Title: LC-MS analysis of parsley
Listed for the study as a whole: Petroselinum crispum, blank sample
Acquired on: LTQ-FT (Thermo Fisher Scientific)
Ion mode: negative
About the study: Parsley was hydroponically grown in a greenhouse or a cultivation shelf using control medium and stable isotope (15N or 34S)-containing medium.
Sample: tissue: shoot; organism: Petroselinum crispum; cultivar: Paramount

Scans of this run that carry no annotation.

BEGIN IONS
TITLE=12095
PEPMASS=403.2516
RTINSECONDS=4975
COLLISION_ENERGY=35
153.0068 999
171.1084 30
287.2537 31
289.1216 76
339.3597 881
341.4137 30
357.2537 875
385.2880 275
387.3321 81
388.2054 35
END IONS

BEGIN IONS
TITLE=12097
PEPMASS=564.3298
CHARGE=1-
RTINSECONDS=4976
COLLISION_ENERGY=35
504.2885 999
END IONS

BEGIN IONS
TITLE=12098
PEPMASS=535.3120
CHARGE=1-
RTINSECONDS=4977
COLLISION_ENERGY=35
253.2277 578
343.8380 42
353.2678 55
489.2593 999
497.2399 36
499.2309 34
517.3452 38
END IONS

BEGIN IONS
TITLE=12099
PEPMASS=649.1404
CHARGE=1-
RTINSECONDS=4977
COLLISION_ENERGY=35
307.3688 30
392.9363 61
437.1648 45
453.9203 46
563.8509 39
564.4920 200
565.4445 38
573.3237 34
603.2512 65
605.3056 999
621.5986 44
631.3883 43
END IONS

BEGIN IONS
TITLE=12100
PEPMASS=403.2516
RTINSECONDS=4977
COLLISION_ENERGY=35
153.0399 898
313.3790 58
323.3738 49
339.2584 667
357.2369 999
367.1775 53
376.3600 35
384.7321 240
387.4151 77
388.1996 68
END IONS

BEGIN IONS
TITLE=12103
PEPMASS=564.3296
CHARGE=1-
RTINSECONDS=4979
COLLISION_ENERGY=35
504.3050 999
END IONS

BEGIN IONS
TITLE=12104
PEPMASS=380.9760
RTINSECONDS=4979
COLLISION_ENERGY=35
119.0475 851
168.9403 999
170.9237 49
194.9360 102
222.2205 42
231.1613 863
232.0178 277
241.2775 190
249.3045 74
255.2457 39
262.1302 86
268.0533 337
292.7468 55
296.1390 99
297.0110 181
308.1267 102
312.9404 389
321.1546 819
331.1534 175
335.0224 80
336.4095 321
337.1320 57
339.1761 132
341.2756 173
345.3099 313
351.2340 165
353.4071 61
360.8527 122
362.3031 581
END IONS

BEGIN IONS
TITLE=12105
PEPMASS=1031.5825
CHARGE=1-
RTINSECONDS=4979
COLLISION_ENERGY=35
538.0972 39
721.4504 130
722.6552 169
843.3625 107
846.0573 219
860.8882 46
900.8153 116
902.2902 201
938.4357 44
951.2073 47
964.5461 318
969.6631 999
977.9370 32
995.4756 52
1013.4377 55
END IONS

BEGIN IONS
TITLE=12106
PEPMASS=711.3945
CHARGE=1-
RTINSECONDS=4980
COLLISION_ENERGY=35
199.1628 64
200.1965 101
225.1859 165
250.0832 84
253.2614 205
280.3273 230
307.1642 106
338.0325 80
378.2899 122
379.1192 80
397.3689 65
425.1134 128
431.3909 617
435.1822 117
448.3191 202
459.1890 144
461.3316 424
477.2953 198
478.2645 171
479.2751 360
485.0186 224
514.2059 69
517.6020 128
519.4314 95
550.3398 87
553.4899 112
566.4004 94
577.2690 148
592.0319 77
610.5734 256
650.5201 74
651.5726 100
665.2625 255
667.3890 102
683.7354 182
693.5242 999
END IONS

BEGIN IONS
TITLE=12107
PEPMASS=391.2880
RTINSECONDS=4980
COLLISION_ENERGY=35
345.1884 999
347.1772 69
373.3419 182
374.3480 30
END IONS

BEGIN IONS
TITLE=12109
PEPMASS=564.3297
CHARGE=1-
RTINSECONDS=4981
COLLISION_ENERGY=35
504.3532 767
505.3354 999
END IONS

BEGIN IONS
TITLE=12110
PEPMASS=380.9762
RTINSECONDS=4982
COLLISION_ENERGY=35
119.0674 999
168.9124 128
179.0594 170
199.2288 158
218.1078 48
229.1178 143
231.1019 177
231.9869 52
249.2715 38
250.7817 99
267.0526 60
281.1129 46
291.2023 76
293.3419 298
299.3673 146
313.3252 112
321.2160 357
327.0889 34
331.0919 42
335.0756 131
336.0255 68
339.0891 128
341.2239 74
345.3109 139
350.3520 108
361.1305 32
362.3390 156
363.3076 467
365.4405 118
366.3341 102
END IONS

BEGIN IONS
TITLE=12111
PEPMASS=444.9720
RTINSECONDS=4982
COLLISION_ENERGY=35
381.0046 999
END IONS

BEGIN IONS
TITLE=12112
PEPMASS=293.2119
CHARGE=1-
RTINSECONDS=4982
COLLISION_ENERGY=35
171.0742 130
172.1530 61
185.1528 51
197.0637 33
223.1512 131
224.1944 140
232.1251 33
235.1581 46
236.2896 57
249.2655 40
250.2216 43
275.2464 224
276.2357 999
END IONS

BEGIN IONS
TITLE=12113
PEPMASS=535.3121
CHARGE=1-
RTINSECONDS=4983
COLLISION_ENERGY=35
193.2366 31
200.9762 35
242.9416 34
253.1628 160
313.9239 43
434.0855 30
460.2843 72
462.3131 34
490.1984 999
491.2933 45
492.3049 67
499.2282 53
500.3386 148
508.4826 58
518.0942 31
518.7529 37
END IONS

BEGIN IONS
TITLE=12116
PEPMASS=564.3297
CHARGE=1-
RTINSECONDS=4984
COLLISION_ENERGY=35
504.3846 538
505.3683 999
END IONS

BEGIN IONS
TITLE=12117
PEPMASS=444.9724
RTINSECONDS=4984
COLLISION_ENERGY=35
381.0320 999
END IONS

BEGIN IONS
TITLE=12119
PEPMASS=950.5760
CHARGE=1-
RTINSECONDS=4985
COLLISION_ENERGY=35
431.3160 999
504.1324 103
536.0121 95
670.2800 48
696.6768 33
834.5628 41
899.7081 51
904.0086 71
906.5980 78
END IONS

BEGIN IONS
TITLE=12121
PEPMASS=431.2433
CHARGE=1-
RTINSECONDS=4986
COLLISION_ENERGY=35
144.9534 999
163.0102 43
285.3252 116
END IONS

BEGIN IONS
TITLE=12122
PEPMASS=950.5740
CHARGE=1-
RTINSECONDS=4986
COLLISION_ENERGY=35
431.3525 999
473.1508 33
487.5831 30
504.1549 34
619.7509 30
714.0594 61
810.7249 57
854.3793 39
878.9550 147
906.4405 55
918.2153 59
931.9713 74
END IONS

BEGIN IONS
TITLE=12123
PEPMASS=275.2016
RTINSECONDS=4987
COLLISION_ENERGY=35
177.1501 121
231.1938 999
257.2589 153
END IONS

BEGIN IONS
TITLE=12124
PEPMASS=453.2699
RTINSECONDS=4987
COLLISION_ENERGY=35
144.9918 31
307.2752 35
407.4047 999
409.4229 104
435.2732 77
END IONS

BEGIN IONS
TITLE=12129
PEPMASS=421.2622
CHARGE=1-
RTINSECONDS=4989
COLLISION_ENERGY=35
229.1720 43
238.1749 33
283.1882 32
299.2130 94
325.3496 354
335.3303 35
339.3926 398
341.2639 74
343.2877 84
349.3937 34
353.3555 72
357.3528 999
375.2174 156
377.0446 106
403.3181 177
END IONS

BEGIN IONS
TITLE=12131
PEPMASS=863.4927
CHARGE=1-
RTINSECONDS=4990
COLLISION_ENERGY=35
384.4481 802
396.7042 686
434.9744 224
485.5086 719
505.0101 167
569.2550 181
573.0579 403
590.4365 586
613.0502 569
711.4859 841
724.0435 227
726.9674 136
735.7177 999
753.5318 425
778.7132 337
800.5101 224
817.4457 972
819.5573 180
827.1507 224
828.2501 546
838.5958 783
844.4252 267
END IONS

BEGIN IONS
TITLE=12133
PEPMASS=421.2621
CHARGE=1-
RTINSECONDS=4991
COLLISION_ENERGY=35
284.9172 46
293.3025 49
300.3586 48
307.2469 31
317.1167 34
321.3442 142
325.3483 418
339.2811 305
341.3059 171
349.1697 52
353.0314 37
357.3276 999
364.1183 60
375.0504 501
377.4540 107
379.4660 42
385.0588 74
403.3818 192
END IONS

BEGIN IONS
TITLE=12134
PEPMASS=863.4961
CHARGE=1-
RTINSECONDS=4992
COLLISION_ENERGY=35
311.8901 354
351.3808 136
483.2111 370
527.0883 496
532.7853 287
552.6876 363
610.7585 98
619.3686 400
700.2955 117
743.2053 181
764.1652 185
769.5576 164
773.0190 231
795.3416 539
799.0900 471
801.2365 678
804.5624 890
815.3531 344
817.4915 166
819.8142 465
831.1772 827
840.8013 389
844.7789 607
845.5394 999
END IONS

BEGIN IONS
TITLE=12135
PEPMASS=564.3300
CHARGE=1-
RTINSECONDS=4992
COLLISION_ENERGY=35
505.2891 155
506.4366 999
520.4910 33
END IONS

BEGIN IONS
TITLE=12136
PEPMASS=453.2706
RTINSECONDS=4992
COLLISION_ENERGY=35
145.0924 74
255.2921 42
289.2950 78
307.3193 86
407.3997 999
409.3454 144
435.0825 91
END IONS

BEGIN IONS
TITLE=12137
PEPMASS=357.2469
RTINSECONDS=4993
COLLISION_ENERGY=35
199.2148 45
229.1992 33
243.0725 44
271.2847 45
285.1623 50
299.3387 68
313.3071 55
315.3521 32
323.2324 122
339.3271 999
341.2898 104
END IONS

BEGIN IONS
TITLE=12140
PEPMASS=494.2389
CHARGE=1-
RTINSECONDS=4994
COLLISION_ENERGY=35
431.4799 999
456.2123 60
476.2953 53
END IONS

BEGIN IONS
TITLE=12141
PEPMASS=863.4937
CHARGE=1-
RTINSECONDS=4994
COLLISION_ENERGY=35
281.2375 309
335.2543 389
356.2997 357
470.2917 189
521.1732 306
534.0652 295
545.6534 334
553.5567 148
578.4724 150
582.1293 400
646.4620 835
710.3583 390
714.7138 505
718.7575 999
723.9254 748
777.7037 160
802.6597 430
804.5012 996
815.6480 295
818.4059 998
820.3431 416
828.2896 173
END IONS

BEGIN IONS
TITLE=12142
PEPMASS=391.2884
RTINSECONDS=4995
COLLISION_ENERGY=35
187.0847 41
327.3934 76
337.3477 44
345.2234 999
347.2654 62
373.2936 186
END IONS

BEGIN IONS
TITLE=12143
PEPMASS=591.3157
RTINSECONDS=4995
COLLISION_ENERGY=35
217.1030 84
269.2870 533
275.3394 304
293.1976 72
295.2336 57
340.2994 74
363.3561 42
365.6876 34
409.4893 229
411.0437 39
421.3605 131
437.3642 464
475.3621 101
477.3854 359
527.1094 564
534.4871 70
545.3063 999
547.0396 125
555.3299 206
557.1146 83
572.2703 292
573.0998 387
574.0607 284
END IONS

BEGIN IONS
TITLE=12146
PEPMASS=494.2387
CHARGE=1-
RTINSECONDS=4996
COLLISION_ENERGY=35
431.3781 999
447.8582 38
475.3849 32
476.5164 98
END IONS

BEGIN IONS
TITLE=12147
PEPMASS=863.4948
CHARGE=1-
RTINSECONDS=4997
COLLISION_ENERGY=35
360.2484 231
402.4359 106
415.3381 208
474.1280 170
532.3052 376
584.4445 313
631.2469 144
663.0012 47
671.5568 129
682.1143 129
692.4953 99
702.9022 372
717.4999 121
742.8325 56
745.4427 262
766.6428 198
789.4231 56
801.7122 70
802.7206 124
804.4457 162
816.9949 999
818.4449 755
820.2094 326
827.5240 290
828.2676 534
836.8040 142
845.6739 387
846.8106 548
END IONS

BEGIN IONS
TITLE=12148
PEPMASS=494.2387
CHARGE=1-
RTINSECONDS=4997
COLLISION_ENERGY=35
349.3743 49
431.0003 369
432.3278 999
433.3915 54
447.5066 31
450.3499 57
451.4039 55
477.2670 88
478.1379 31
END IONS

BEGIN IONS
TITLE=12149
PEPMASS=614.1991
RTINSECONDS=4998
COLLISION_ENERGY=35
253.1681 59
270.0197 66
282.7574 268
285.0697 152
293.1729 55
319.2758 58
323.2871 92
337.0897 119
339.7473 174
359.2873 54
410.7411 127
441.5276 53
448.2581 155
454.4208 54
464.4729 156
479.5782 126
480.5543 229
511.6079 99
512.3038 63
514.7205 51
530.1954 178
540.2802 129
545.3568 102
551.9617 167
567.1461 135
568.3796 999
570.3555 537
584.6560 115
585.6672 77
595.4033 220
END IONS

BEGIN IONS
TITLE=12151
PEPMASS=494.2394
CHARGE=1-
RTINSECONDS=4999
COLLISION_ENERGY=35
431.1018 460
432.4160 999
434.8364 51
441.2322 31
449.2602 143
451.3986 45
459.1762 51
477.2589 201
END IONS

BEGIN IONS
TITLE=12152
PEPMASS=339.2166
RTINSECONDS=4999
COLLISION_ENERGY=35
112.9934 46
160.8502 36
183.0148 80
207.0866 928
239.0558 34
293.1990 31
295.1555 100
321.3660 999
322.1492 31
323.2369 155
END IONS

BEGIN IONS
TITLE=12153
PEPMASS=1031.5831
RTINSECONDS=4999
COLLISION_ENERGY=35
523.2570 55
543.4313 107
724.7238 213
739.2186 207
753.5431 191
756.2518 102
757.9125 181
819.4607 70
855.8014 204
870.1422 172
913.3403 44
941.8962 304
946.6537 75
963.1467 139
969.6163 859
973.6301 84
995.2164 354
1013.2098 999
1022.3394 144
END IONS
